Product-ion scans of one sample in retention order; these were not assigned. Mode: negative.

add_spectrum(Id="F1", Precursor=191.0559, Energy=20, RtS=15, peak_mz=np.array([104.0227, 108.0225, 119.0494, 127.0405, 161.0298]), intensity=np.array([790, 218, 182, 999, 300]))

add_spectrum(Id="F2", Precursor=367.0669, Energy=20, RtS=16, peak_mz=np.array([115.0234, 127.0252, 129.0114, 134.0367, 145.0206, 175.0441, 186.0469, 187.0402, 189.0438, 266.0565]), intensity=np.array([999, 658, 707, 840, 926, 609, 938, 426, 390, 573]))

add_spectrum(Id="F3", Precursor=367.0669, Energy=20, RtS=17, peak_mz=np.array([111.0136, 113.0302, 134.0111, 137.0907, 141.0251, 165.0553, 179.0480, 191.0528, 195.0550, 209.0270]), intensity=np.array([530, 711, 409, 394, 560, 454, 999, 409, 651, 681]))

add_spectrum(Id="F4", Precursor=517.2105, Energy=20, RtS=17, peak_mz=np.array([125.0176, 284.1045, 289.0764, 299.0215, 314.0428, 315.0480, 315.1693, 317.0560, 339.1277, 379.2717]), intensity=np.array([367, 999, 529, 492, 411, 323, 742, 330, 485, 646]))

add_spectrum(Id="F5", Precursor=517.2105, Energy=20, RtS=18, peak_mz=np.array([125.0274, 138.0581, 200.0439, 259.1199, 288.1736, 299.0056, 299.0276, 314.0419, 315.0440, 475.1447]), intensity=np.array([468, 404, 414, 446, 999, 924, 755, 776, 542, 733]))

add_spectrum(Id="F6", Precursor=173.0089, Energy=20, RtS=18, peak_mz=np.array([118.2239]), intensity=np.array([999]))

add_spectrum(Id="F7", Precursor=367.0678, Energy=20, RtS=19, peak_mz=np.array([134.0232, 134.0379, 166.0967, 191.0693, 193.0457, 193.0860, 220.9916, 227.1463, 327.0536, 327.1951]), intensity=np.array([534, 999, 603, 603, 517, 947, 620, 706, 603, 775]))

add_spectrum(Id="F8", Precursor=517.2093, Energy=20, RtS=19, peak_mz=np.array([123.0784, 246.9959, 257.0518, 299.0243, 305.1751, 313.1667, 314.0535, 315.0510, 333.1519, 391.1646]), intensity=np.array([201, 470, 671, 582, 313, 425, 656, 417, 268, 999]))

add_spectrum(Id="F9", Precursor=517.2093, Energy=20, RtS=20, peak_mz=np.array([125.0304, 133.1022, 228.1390, 238.0410, 270.0485, 288.0778, 301.0733, 308.2145, 315.0439, 475.2436]), intensity=np.array([980, 134, 160, 101, 999, 104, 212, 138, 157, 239]))

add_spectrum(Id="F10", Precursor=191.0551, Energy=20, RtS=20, peak_mz=np.array([134.0434]), intensity=np.array([999]))

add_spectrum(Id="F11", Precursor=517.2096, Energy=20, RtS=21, peak_mz=np.array([131.0376, 231.0629, 271.0220, 284.0242, 298.0466, 299.0132, 314.0382, 453.1898, 471.2176, 472.2112]), intensity=np.array([276, 121, 218, 548, 257, 223, 242, 432, 490, 999]))

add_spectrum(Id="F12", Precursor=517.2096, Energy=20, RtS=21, peak_mz=np.array([125.0313, 214.1262, 314.0449, 331.1767, 351.1114]), intensity=np.array([999, 659, 377, 377, 377]))

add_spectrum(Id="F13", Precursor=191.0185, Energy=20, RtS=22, peak_mz=np.array([111.0050]), intensity=np.array([999]))

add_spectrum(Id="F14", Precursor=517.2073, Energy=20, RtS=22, peak_mz=np.array([149.0592, 152.0870, 173.0961, 237.1178, 310.8959, 429.1451, 429.1858, 431.1447, 464.9819, 472.1779]), intensity=np.array([162, 999, 212, 187, 150, 162, 244, 350, 150, 175]))

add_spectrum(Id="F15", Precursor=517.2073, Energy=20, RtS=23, peak_mz=np.array([255.0405, 281.1492, 355.1847, 517.2095]), intensity=np.array([653, 634, 999, 423]))

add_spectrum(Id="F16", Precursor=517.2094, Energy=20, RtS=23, peak_mz=np.array([200.9376, 251.1372, 274.9681, 313.0291, 471.2019, 473.3204]), intensity=np.array([999, 806, 999, 612, 677, 806]))

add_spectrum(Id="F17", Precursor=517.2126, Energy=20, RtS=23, peak_mz=np.array([123.0810, 133.0092, 271.1333, 334.1742, 355.0752, 361.0943, 384.0048, 429.1931, 444.8130, 471.2154]), intensity=np.array([184, 245, 184, 408, 601, 204, 357, 816, 204, 999]))

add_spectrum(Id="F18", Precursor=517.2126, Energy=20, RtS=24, peak_mz=np.array([119.0868, 155.0383, 202.9727, 288.8642, 314.0515, 348.9438]), intensity=np.array([934, 456, 391, 999, 434, 739]))

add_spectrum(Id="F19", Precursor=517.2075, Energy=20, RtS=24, peak_mz=np.array([162.0429, 312.9515, 314.0533, 315.0370, 333.1382, 335.1427, 387.9633, 470.1924, 471.1901, 472.2108]), intensity=np.array([770, 479, 520, 812, 687, 999, 500, 895, 791, 500]))

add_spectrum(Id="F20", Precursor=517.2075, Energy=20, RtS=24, peak_mz=np.array([133.0140, 381.2258, 411.1750, 417.0145, 443.9677, 447.0694]), intensity=np.array([137, 999, 122, 113, 103, 264]))

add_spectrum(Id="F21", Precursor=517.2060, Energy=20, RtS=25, peak_mz=np.array([209.1183, 231.1033, 275.9645, 289.1410, 299.0154, 311.1213, 333.1374, 333.1754, 357.9349, 517.2094]), intensity=np.array([363, 999, 227, 336, 427, 218, 474, 336, 209, 881]))

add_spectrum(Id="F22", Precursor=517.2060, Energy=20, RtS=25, peak_mz=np.array([101.0247, 257.0430, 260.8809, 285.0301, 324.0264, 339.2084, 346.0249]), intensity=np.array([387, 591, 408, 999, 530, 387, 408]))

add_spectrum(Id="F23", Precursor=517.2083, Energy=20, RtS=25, peak_mz=np.array([160.9375, 239.8046]), intensity=np.array([999, 446]))

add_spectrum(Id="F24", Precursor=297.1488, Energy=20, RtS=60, peak_mz=np.array([145.0245, 145.0359, 146.0309, 173.0289, 174.0303, 181.0140, 183.0015, 183.0214, 213.0424, 213.0605]), intensity=np.array([733, 999, 216, 985, 697, 589, 325, 216, 348, 505]))

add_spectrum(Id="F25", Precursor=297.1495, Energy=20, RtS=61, peak_mz=np.array([145.0296, 145.0367, 174.0318, 183.0233, 183.0738, 213.0586, 227.0993, 228.0766, 297.1463]), intensity=np.array([89, 175, 999, 162, 183, 285, 140, 225, 834]))

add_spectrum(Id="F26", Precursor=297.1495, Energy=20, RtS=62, peak_mz=np.array([117.0372, 128.0645, 145.0291, 174.0334, 183.0000, 184.0494, 187.0394, 227.1034, 228.0202]), intensity=np.array([234, 161, 862, 999, 322, 483, 193, 234, 177]))

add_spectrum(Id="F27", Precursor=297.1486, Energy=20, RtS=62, peak_mz=np.array([130.0362, 145.0341, 146.0301, 146.0415, 169.0667, 174.0311, 178.8426, 199.0808, 213.0554, 214.8592]), intensity=np.array([306, 306, 306, 156, 292, 999, 265, 306, 435, 306]))

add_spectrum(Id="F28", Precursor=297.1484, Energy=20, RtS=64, peak_mz=np.array([132.0313, 132.0502, 145.0294, 174.0394, 175.0407, 176.8466, 183.0880, 213.0602, 213.0781, 297.1441]), intensity=np.array([223, 305, 483, 693, 313, 239, 495, 445, 346, 999]))

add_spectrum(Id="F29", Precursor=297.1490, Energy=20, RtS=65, peak_mz=np.array([132.0239, 137.0056, 166.8897, 174.0266, 176.0285, 215.0733, 227.1075, 228.0762, 228.1669, 244.1053]), intensity=np.array([158, 119, 150, 999, 233, 145, 150, 128, 158, 260]))

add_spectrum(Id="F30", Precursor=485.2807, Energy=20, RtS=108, peak_mz=np.array([205.1455, 280.1314, 281.1313, 387.1820, 421.3257, 455.2419, 469.2458, 470.2468, 471.2530, 485.2756]), intensity=np.array([20, 41, 30, 28, 21, 26, 174, 24, 12, 999]))

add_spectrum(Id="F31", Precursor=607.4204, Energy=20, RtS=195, peak_mz=np.array([133.8460, 178.8372, 181.7879, 301.0734]), intensity=np.array([955, 688, 999, 577]))

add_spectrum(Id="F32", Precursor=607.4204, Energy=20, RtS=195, peak_mz=np.array([297.6948]), intensity=np.array([999]))

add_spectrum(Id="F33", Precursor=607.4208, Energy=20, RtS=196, peak_mz=np.array([112.2224, 123.4357, 160.6902]), intensity=np.array([999, 949, 999]))

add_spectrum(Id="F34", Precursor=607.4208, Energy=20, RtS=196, peak_mz=np.array([158.5906, 232.0302, 358.0973, 538.1468]), intensity=np.array([327, 396, 999, 362]))

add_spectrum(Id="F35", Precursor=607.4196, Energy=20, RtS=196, peak_mz=np.array([176.8516, 223.3451, 240.3451, 374.8322]), intensity=np.array([881, 558, 793, 999]))

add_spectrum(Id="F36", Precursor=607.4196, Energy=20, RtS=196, peak_mz=np.array([110.1397, 176.8466, 312.8802]), intensity=np.array([999, 413, 465]))

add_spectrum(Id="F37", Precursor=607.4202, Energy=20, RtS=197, peak_mz=np.array([208.8730, 291.8494, 336.8344, 343.9046]), intensity=np.array([999, 683, 526, 500]))

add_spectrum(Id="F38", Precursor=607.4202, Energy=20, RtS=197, peak_mz=np.array([104.1808, 418.7147, 502.2801]), intensity=np.array([313, 999, 243]))

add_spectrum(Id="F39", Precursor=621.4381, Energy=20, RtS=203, peak_mz=np.array([261.9554]), intensity=np.array([999]))

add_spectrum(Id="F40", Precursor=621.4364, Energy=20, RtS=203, peak_mz=np.array([155.4707]), intensity=np.array([999]))

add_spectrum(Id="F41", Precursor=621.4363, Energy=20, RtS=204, peak_mz=np.array([147.1489]), intensity=np.array([999]))

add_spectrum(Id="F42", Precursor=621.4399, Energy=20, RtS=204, peak_mz=np.array([424.4658]), intensity=np.array([999]))

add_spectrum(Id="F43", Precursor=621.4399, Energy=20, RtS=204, peak_mz=np.array([114.6943]), intensity=np.array([999]))

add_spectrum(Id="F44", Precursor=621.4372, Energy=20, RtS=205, peak_mz=np.array([151.5058]), intensity=np.array([999]))

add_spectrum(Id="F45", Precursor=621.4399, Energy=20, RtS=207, peak_mz=np.array([102.5575]), intensity=np.array([999]))

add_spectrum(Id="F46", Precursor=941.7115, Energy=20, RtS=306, peak_mz=np.array([121.1055, 255.2138, 255.2435, 283.2650, 401.4562, 527.3614, 609.4656, 827.3389, 897.7048, 941.7138]), intensity=np.array([61, 112, 999, 86, 203, 68, 68, 95, 64, 269]))

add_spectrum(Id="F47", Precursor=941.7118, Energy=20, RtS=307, peak_mz=np.array([117.9285, 145.9347, 164.9244, 178.8456, 255.2312, 256.2334, 277.2292, 334.3468, 602.4658, 648.2300]), intensity=np.array([131, 113, 118, 271, 999, 724, 140, 122, 122, 297]))

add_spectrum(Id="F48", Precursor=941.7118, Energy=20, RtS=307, peak_mz=np.array([200.9203, 241.2189, 255.2316, 256.2343, 283.2586, 283.2755, 609.4479, 783.4904, 796.7769, 823.3525]), intensity=np.array([80, 124, 999, 274, 84, 256, 227, 95, 84, 91]))

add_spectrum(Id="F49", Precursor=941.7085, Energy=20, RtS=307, peak_mz=np.array([154.9168, 162.9093, 255.2294, 256.2281, 257.2443, 378.9197, 828.6422, 895.7432, 896.6507, 941.7016]), intensity=np.array([92, 111, 999, 385, 105, 83, 67, 70, 64, 293]))

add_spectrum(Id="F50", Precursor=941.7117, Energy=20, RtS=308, peak_mz=np.array([255.2311, 256.2321, 270.2545, 688.9761, 839.4745, 854.5823, 856.5870, 879.6237, 896.7085, 907.4949]), intensity=np.array([999, 224, 199, 164, 114, 144, 134, 253, 383, 159]))

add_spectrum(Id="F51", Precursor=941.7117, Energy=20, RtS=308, peak_mz=np.array([236.9283, 255.2294, 283.2551, 322.8695, 351.2686, 475.3130, 657.4816, 878.5602, 884.5036, 941.7091]), intensity=np.array([109, 999, 64, 80, 144, 195, 77, 89, 73, 93]))

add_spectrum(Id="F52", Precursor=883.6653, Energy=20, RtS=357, peak_mz=np.array([189.8462, 191.0183, 279.2362, 381.3738, 455.4398, 791.5891, 844.3533, 883.6557]), intensity=np.array([259, 424, 316, 221, 114, 164, 164, 999]))

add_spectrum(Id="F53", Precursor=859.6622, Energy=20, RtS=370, peak_mz=np.array([158.9704, 255.2344, 324.9493, 744.6392, 778.5579, 827.6984, 859.6550]), intensity=np.array([270, 210, 150, 173, 165, 383, 999]))

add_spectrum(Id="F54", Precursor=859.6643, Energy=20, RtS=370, peak_mz=np.array([148.0116, 222.2352, 242.7337, 653.1559, 653.2781, 859.6547]), intensity=np.array([507, 277, 461, 999, 338, 801]))

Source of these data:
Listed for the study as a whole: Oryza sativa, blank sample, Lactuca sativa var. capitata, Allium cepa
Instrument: Waters Xevo G2 Q-Tof
Sample: biomaterial provider: Hoshi University; organism: Citrus sphaerocarpa; tissue: pericarp
Study: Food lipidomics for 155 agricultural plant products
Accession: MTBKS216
